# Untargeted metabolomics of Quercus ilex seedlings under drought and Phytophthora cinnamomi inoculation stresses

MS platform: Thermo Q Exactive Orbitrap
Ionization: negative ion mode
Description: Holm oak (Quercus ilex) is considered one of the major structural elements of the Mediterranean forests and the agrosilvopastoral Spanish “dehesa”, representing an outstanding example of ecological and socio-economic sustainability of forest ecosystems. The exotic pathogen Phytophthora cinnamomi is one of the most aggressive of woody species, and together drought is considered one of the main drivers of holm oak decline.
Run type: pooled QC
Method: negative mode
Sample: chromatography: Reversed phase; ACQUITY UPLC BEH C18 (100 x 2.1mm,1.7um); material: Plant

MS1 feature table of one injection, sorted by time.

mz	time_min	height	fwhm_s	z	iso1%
230.982	0.56	1.1e6	4	-	-
277.054	0.57	2.5e6	9	-	-
310.969	0.57	1.8e6	3	-	-
311.015	0.57	1.0e6	3	-	-
230.991	0.57	6.0e6	4	-	-
112.981	0.57	2.0e6	3	-	-
259.043	0.57	1.7e6	3	-	-
274.025	0.58	6.3e6	4	1	10
291.053	0.58	4.9e6	4	1	12
131.035	0.58	4.6e6	1	-	-
321.063	0.58	4.2e6	5	-	-
252.963	0.58	4.0e6	3	-	-
232.939	0.58	4.0e6	4	-	-
333.027	0.58	1.7e6	4	-	-
377.989	0.58	1.6e6	3	-	-
351.074	0.58	1.5e6	4	-	-
290.056	0.58	1.3e6	5	-	-
377.952	0.58	1.0e6	4	-	-
247.022	0.58	9.5e5	6	-	-
126.949	0.58	8.8e5	4	-	-
173.045	0.58	5.7e6	5	1	9
175.061	0.58	3.1e6	7	1	9
455.104	0.58	8.0e5	3	-	-
289.017	0.59	5.7e6	3	1	11
321.082	0.59	5.6e6	4	1	15
419.061	0.59	1.3e6	4	-	-
201.001	0.59	1.2e6	3	-	-
643.172	0.59	1.1e6	7	-	-
331.947	0.59	5.6e6	3	1	15
605.193	0.59	2.5e6	3	1	24
347.023	0.59	1.8e6	4	1	16
319.947	0.59	1.4e6	3	-	-
389.953	0.59	1.3e6	3	1	19
281.088	0.60	4.7e6	4	1	12
252.973	0.60	3.0e6	3	-	-
231.931	0.60	1.1e6	3	-	-
631.057	0.60	8.1e5	3	1	32
78.959	0.61	5.2e6	2	-	-
215.010	0.61	5.1e6	14	-	-
125.024	0.61	3.9e6	31	-	-
109.029	0.61	1.4e6	66	-	-
85.029	0.61	1.2e6	3	-	-
220.054	0.61	9.3e5	12	-	-
297.119	0.62	2.4e6	3	1	13
343.124	0.62	4.4e6	3	1	13
304.079	0.62	1.6e6	3	1	18
395.096	0.62	1.5e6	3	-	-
210.962	0.63	4.2e6	13	-	-
216.919	0.63	8.7e5	9	-	-
181.018	0.64	1.2e6	4	-	-
248.960	0.64	9.5e5	3	-	-
275.038	0.64	1.6e6	10	-	-
261.038	0.65	1.4e6	6	-	-
313.114	0.66	2.7e6	5	1	15
283.103	0.67	9.9e5	17	1	14
389.036	0.67	9.0e5	5	1	23
112.982	0.68	2.6e6	2	-	-
78.959	0.68	5.2e6	4	-	-
100.934	0.68	3.2e6	2	-	-
172.061	0.69	3.6e6	8	1	8
191.011	0.69	1.7e6	4	-	-
100.934	0.70	3.6e6	5	-	-
133.050	0.70	2.7e6	7	1	7
87.009	0.70	2.6e6	5	-	-
290.945	0.70	1.4e6	8	1	13
184.955	0.70	1.2e6	7	-	-
85.029	0.71	1.0e6	6	-	-
289.937	0.72	4.1e6	7	-	-
191.011	0.72	1.9e6	5	-	-
341.908	0.72	1.6e6	7	-	-
405.028	0.72	1.0e6	5	1	21
435.958	0.72	7.8e5	5	-	-
253.093	0.72	3.8e6	24	-	-
191.013	0.72	1.5e6	3	-	-
213.001	0.72	8.4e5	7	-	-
133.014	0.73	5.8e6	6	-	-
310.978	0.73	2.7e6	7	-	-
191.027	0.73	1.4e6	6	-	-
259.007	0.73	1.0e6	7	-	-
168.067	0.73	1.6e6	4	-	-
130.051	0.73	1.3e6	13	-	-
78.959	0.74	5.8e6	6	-	-
343.067	0.74	3.1e6	7	1	14
129.039	0.74	2.9e6	9	-	-
349.054	0.74	1.7e6	6	1	13
259.022	0.74	1.2e6	9	-	-
204.088	0.74	8.0e5	6	-	-
329.088	0.75	1.3e6	9	-	-
290.088	0.75	1.2e6	9	1	14
160.061	0.76	1.9e6	12	1	8
331.067	0.76	2.9e6	15	-	-
187.025	0.76	2.5e6	16	-	-
196.023	0.76	2.0e6	8	-	-
247.994	0.76	1.8e6	10	-	-
173.082	0.76	1.3e6	13	-	-
593.130	0.76	8.9e5	17	-	-
226.012	0.77	5.1e6	11	-	-
133.051	0.77	2.7e6	4	-	-
616.052	0.77	1.3e6	8	1	24
783.068	0.77	1.2e6	10	-	-
227.960	0.77	1.1e6	4	-	-
466.028	0.77	8.7e5	14	2	53
532.049	0.77	3.5e6	23	-	-
175.025	0.77	1.0e6	14	-	-
295.103	0.78	3.2e6	9	1	13
243.062	0.78	1.5e6	10	-	-
289.068	0.78	1.1e6	9	1	15
142.051	0.79	1.2e6	15	-	-
126.936	0.80	6.0e6	2	-	-
113.989	0.81	6.1e6	4	-	-
214.996	0.81	2.0e6	12	1	6
73.029	0.81	1.1e6	12	-	-
96.960	0.81	6.9e6	18	-	-
128.933	0.81	4.1e6	5	1	3
126.936	0.82	6.3e6	3	-	-
78.959	0.82	5.6e6	2	-	-
236.978	0.82	2.3e6	12	1	5
82.946	0.82	1.6e6	5	-	-
84.943	0.82	1.1e6	5	-	-
532.551	0.83	1.9e6	23	2	38
112.982	0.84	1.9e6	5	-	-
100.934	0.85	2.5e6	3	-	-
78.959	0.85	6.0e6	2	-	-
133.014	0.85	3.2e6	1	-	-
180.067	0.87	2.0e6	10	-	-
78.959	0.90	6.2e6	2	-	-
142.975	0.90	2.1e6	164	-	-
112.982	0.90	1.7e6	6	-	-
112.982	0.90	2.0e6	2	-	-
185.006	0.90	9.7e5	12	-	-
216.944	0.90	8.4e5	12	-	-
176.936	0.91	4.5e6	102	-	-
100.934	0.91	2.7e6	5	-	-
147.030	0.91	2.0e6	4	-	-
314.905	0.91	1.4e6	65	-	-
78.959	0.92	6.2e6	3	-	-
113.989	0.92	5.8e6	4	-	-
113.989	0.96	6.4e6	2	-	-
78.959	0.97	6.1e6	2	-	-
198.918	0.99	8.0e5	106	-	-
78.959	1.02	6.0e6	2	-	-
100.934	1.02	2.6e6	5	-	-
112.981	1.02	1.9e6	8	-	-
147.030	1.02	1.8e6	31	-	-
113.989	1.03	6.3e6	4	-	-
78.959	1.03	6.0e6	3	-	-
125.024	1.05	4.4e6	7	-	-
123.009	1.05	2.1e6	21	-	-
101.024	1.07	1.3e6	3	-	-
185.009	1.07	1.0e6	18	1	11
78.959	1.10	6.2e6	3	-	-
113.989	1.10	6.0e6	1	-	-
101.024	1.12	1.1e6	17	-	-
125.024	1.13	3.9e6	1	-	-
112.982	1.13	2.3e6	10	-	-
113.989	1.14	6.2e6	4	-	-
78.959	1.14	6.0e6	4	-	-
133.050	1.16	3.8e6	2	-	-
96.960	1.16	3.3e6	2	-	-
125.024	1.16	4.4e6	4	-	-
133.051	1.18	4.4e6	1	-	-
78.959	1.20	5.9e6	3	-	-
100.934	1.20	2.3e6	10	-	-
125.024	1.23	4.4e6	2	1	7
284.010	1.24	1.4e6	19	-	-
100.934	1.24	2.4e6	4	-	-
266.991	1.25	3.1e6	18	-	-
166.998	1.26	2.3e6	18	-	-
96.972	1.26	9.1e5	9	-	-
91.004	1.27	6.6e6	198	-	-
125.024	1.27	4.9e6	4	-	-
112.982	1.31	2.1e6	7	-	-
78.959	1.32	5.9e6	4	-	-
87.009	1.32	8.2e5	2	-	-
133.050	1.34	4.7e6	9	1	6
551.034	1.34	1.2e6	18	1	10
550.031	1.37	5.9e6	18	2	53
113.989	1.38	5.9e6	3	-	-
200.056	1.41	2.2e6	34	1	10
78.959	1.42	6.4e6	3	-	-
78.959	1.44	5.8e6	2	-	-
113.989	1.45	6.3e6	5	-	-
112.982	1.45	2.0e6	5	-	-
204.902	1.46	1.0e6	95	-	-
101.024	1.46	1.0e6	13	-	-
113.989	1.50	5.7e6	2	-	-
78.959	1.52	5.8e6	4	-	-
216.928	1.52	4.4e6	106	-	-
147.066	1.52	1.3e6	12	1	9
113.989	1.53	6.3e6	3	-	-
78.959	1.55	5.8e6	2	-	-
247.858	1.55	8.5e5	91	-	-
112.982	1.57	2.8e6	8	-	-
198.936	1.57	2.4e6	158	-	-
100.934	1.59	2.9e6	6	-	-
241.892	1.64	4.6e6	99	-	-
96.960	1.64	2.7e6	9	-	-
182.046	1.64	8.8e5	21	1	10
113.989	1.69	5.9e6	2	-	-
78.959	1.69	5.6e6	3	-	-
291.874	1.69	9.9e5	95	1	7
113.989	1.72	6.1e6	2	-	-
78.959	1.73	5.5e6	3	-	-
145.931	1.76	1.3e6	151	-	-
101.024	1.78	9.0e5	14	-	-
113.989	1.83	5.1e6	4	-	-
100.934	1.83	3.6e6	9	-	-
117.929	1.83	2.0e6	163	-	-
114.934	1.84	1.0e6	156	-	-
212.911	1.84	9.7e5	71	-	-
207.931	1.85	4.7e6	116	-	-
101.024	1.85	8.3e5	1	-	-
186.077	1.85	9.4e5	37	-	-
113.989	1.88	5.6e6	4	-	-
112.982	1.88	1.7e6	9	-	-
686.065	1.88	6.5e6	25	-	-
201.040	1.88	1.5e6	32	-	-
687.068	1.90	2.1e6	21	-	-
78.959	1.90	5.2e6	2	-	-
101.024	1.90	8.5e5	4	-	-
341.051	1.90	7.7e5	17	-	-
343.067	1.93	8.1e6	19	1	15
686.567	1.93	4.7e6	21	-	-
441.044	1.93	2.1e6	19	-	-
735.054	1.93	1.8e6	26	2	69
783.068	1.93	1.5e6	17	-	-
78.959	1.95	5.6e6	3	-	-
109.029	1.95	9.7e5	14	-	-
101.024	1.95	8.7e5	8	-	-
391.031	1.95	1.0e6	21	2	45
100.934	1.98	2.6e6	2	-	-
78.959	2.03	6.0e6	3	-	-
96.960	2.03	2.6e6	4	-	-
100.934	2.03	2.9e6	4	-	-
100.934	2.06	2.5e6	1	-	-
113.989	2.08	5.9e6	1	-	-
239.903	2.08	8.9e5	99	-	-
100.934	2.09	2.6e6	4	-	-
285.908	2.09	8.8e5	99	1	8
134.895	2.13	1.2e6	66	-	-
309.879	2.13	9.3e5	97	-	-
164.957	2.13	8.3e6	114	-	-
235.926	2.13	6.6e6	151	-	-
78.959	2.13	5.7e6	4	-	-
147.066	2.13	1.2e6	14	-	-
89.025	2.13	1.1e6	2	-	-
647.204	2.15	2.1e6	16	-	-
100.934	2.15	2.6e6	3	-	-
113.989	2.16	6.7e6	5	-	-
78.959	2.17	5.5e6	2	-	-
100.934	2.17	2.4e6	1	-	-
154.928	2.17	7.7e5	38	-	-
100.934	2.20	2.5e6	3	-	-
78.959	2.20	5.3e6	2	-	-
125.024	2.21	2.8e6	85	-	-
232.944	2.21	1.0e6	103	-	-
100.934	2.23	2.7e6	2	-	-
112.982	2.23	2.5e6	10	-	-
265.093	2.23	1.7e6	10	1	13
421.135	2.24	1.0e6	12	-	-
100.934	2.25	2.6e6	2	-	-
147.066	2.27	1.1e6	10	1	7
112.982	2.28	2.6e6	9	-	-
331.067	2.31	8.5e5	11	-	-
78.959	2.31	5.5e6	4	-	-
100.934	2.31	2.7e6	6	-	-
347.098	2.32	1.1e6	9	-	-
532.049	2.35	2.4e6	11	2	53
96.960	2.35	1.9e6	22	-	-
123.045	2.35	9.2e5	14	1	12
167.035	2.37	1.8e6	15	-	-
633.073	2.37	7.9e5	7	1	31
465.020	2.41	1.1e6	6	2	58
315.072	2.41	9.6e5	10	-	-
933.064	2.42	2.4e6	5	1	46
477.019	2.42	1.9e6	5	2	45
515.016	2.42	1.7e6	5	2	39
89.024	2.42	1.2e6	4	-	-
526.007	2.42	1.2e6	5	2	41
78.959	2.43	4.9e6	7	-	-
205.035	2.43	1.3e6	9	1	9
100.934	2.43	2.5e6	2	-	-
538.489	2.43	8.5e5	6	2	61
309.119	2.44	9.6e5	9	1	13
89.024	2.47	1.3e6	76	-	-
117.056	2.49	4.8e6	8	1	6
550.031	2.49	9.9e5	4	2	50
78.959	2.51	4.4e6	7	-	-
411.024	2.51	1.6e6	5	1	15
881.193	2.51	1.2e6	6	1	46
173.082	2.51	8.4e5	13	-	-
645.188	2.52	1.2e6	5	1	28
325.106	2.52	8.8e5	5	1	15
536.070	2.53	3.8e6	6	2	52
881.046	2.53	1.0e6	6	1	39
783.068	2.53	8.1e6	5	1	36
391.031	2.53	4.3e6	5	2	40
100.934	2.54	3.0e6	4	-	-
401.109	2.54	1.9e6	7	-	-
297.119	2.56	9.1e5	22	-	-
451.146	2.56	8.1e5	7	1	22
100.934	2.57	3.3e6	2	-	-
331.067	2.59	1.4e6	5	1	14
113.989	2.61	5.9e6	4	-	-
457.060	2.61	1.1e6	5	1	20
441.044	2.62	3.2e6	6	1	16
381.130	2.62	1.0e6	5	1	17
111.009	2.62	7.8e5	14	1	11
161.045	2.65	3.4e6	117	-	-
865.198	2.66	6.5e6	5	1	52
532.049	2.67	2.8e6	5	2	47
113.989	2.68	5.8e6	5	-	-
78.959	2.68	4.3e6	7	-	-
112.982	2.68	1.9e6	12	-	-
576.053	2.69	2.5e6	4	2	46
538.056	2.69	1.5e6	4	2	59
897.188	2.69	7.7e5	6	1	51
113.989	2.71	6.3e6	3	-	-
112.982	2.71	1.9e6	4	-	-
153.019	2.73	5.8e6	11	1	8
563.161	2.73	1.1e6	4	1	23
228.051	2.73	1.0e6	6	1	11
779.246	2.74	1.3e6	3	1	33
113.989	2.76	5.9e6	2	-	-
112.990	2.76	2.1e6	31	-	-
594.133	2.77	7.0e6	13	1	24
131.035	2.77	1.5e6	8	1	7
303.051	2.77	5.4e6	8	1	16
341.043	2.77	4.2e6	5	1	18
611.140	2.77	2.1e6	4	1	31
368.062	2.77	8.5e5	5	1	18
419.059	2.78	7.7e6	6	1	19
373.054	2.78	3.0e6	5	1	18
423.002	2.78	1.5e6	5	1	21
425.026	2.78	7.9e5	6	1	17
435.093	2.79	1.1e6	6	-	-
385.135	2.81	8.6e5	4	1	17
473.107	2.81	2.1e6	4	-	-
309.119	2.82	9.9e5	12	1	15
112.982	2.84	1.8e6	7	-	-
691.107	2.86	3.6e6	12	1	30
591.114	2.86	1.5e6	13	1	45
680.101	2.86	1.2e6	8	-	-
173.082	2.87	3.2e6	11	-	-
680.603	2.87	8.2e5	8	2	43
295.103	2.88	5.3e6	9	1	13
483.078	2.88	9.5e5	6	1	24
393.080	2.88	8.6e5	6	1	14
78.959	2.93	5.3e6	14	-	-
279.108	2.93	1.9e6	14	1	12
96.960	2.95	2.1e6	16	-	-
536.070	2.95	6.6e6	6	2	54
585.058	2.95	7.8e5	5	2	59
537.073	2.96	1.3e6	7	1	11
315.072	2.97	2.3e6	13	-	-
78.959	3.00	5.0e6	2	-	-
439.049	3.04	1.3e6	10	-	-
423.034	3.05	1.5e6	18	1	18
325.056	3.05	8.9e6	18	1	16
78.959	3.06	4.9e6	2	-	-
112.982	3.07	2.3e6	9	-	-
314.905	3.07	9.1e5	20	-	-
78.959	3.11	5.4e6	2	-	-
100.934	3.11	2.9e6	18	-	-
309.879	3.11	8.9e5	22	-	-
112.990	3.13	1.8e6	21	-	-
248.960	3.15	7.8e5	22	-	-
503.117	3.17	1.8e6	7	1	21
405.140	3.17	8.4e5	8	-	-
451.146	3.18	7.1e6	7	1	21
174.956	3.19	1.9e6	89	-	-
147.066	3.20	4.6e6	9	-	-
593.130	3.21	4.0e6	10	1	31
439.049	3.25	9.3e5	4	1	16
423.034	3.27	1.3e6	4	-	-
78.959	3.27	4.0e6	6	-	-
100.934	3.27	2.5e6	4	-	-
746.094	3.28	4.6e6	3	2	73
591.157	3.28	3.1e6	3	1	26
633.073	3.28	3.2e6	4	1	31
316.033	3.28	1.6e6	3	2	28
156.067	3.30	2.4e6	11	-	-
701.071	3.30	1.1e6	3	2	72
113.989	3.31	6.2e6	4	-	-
527.065	3.31	5.7e6	2	2	51
198.077	3.31	2.9e6	5	1	11
735.054	3.33	1.2e6	3	2	79
697.056	3.33	1.1e6	3	2	70
685.057	3.33	8.3e5	3	2	63
309.119	3.34	4.0e6	4	1	14
680.101	3.35	2.5e6	3	2	73
609.125	3.35	8.5e5	4	1	38
550.031	3.35	1.6e6	2	2	61
399.151	3.36	8.4e5	3	-	-
782.060	3.37	1.5e6	3	2	78
96.960	3.37	1.2e6	17	-	-
331.103	3.38	7.9e5	5	1	20
610.060	3.38	5.0e6	2	2	60
318.098	3.38	8.9e5	3	1	18
113.989	3.39	6.1e6	2	-	-
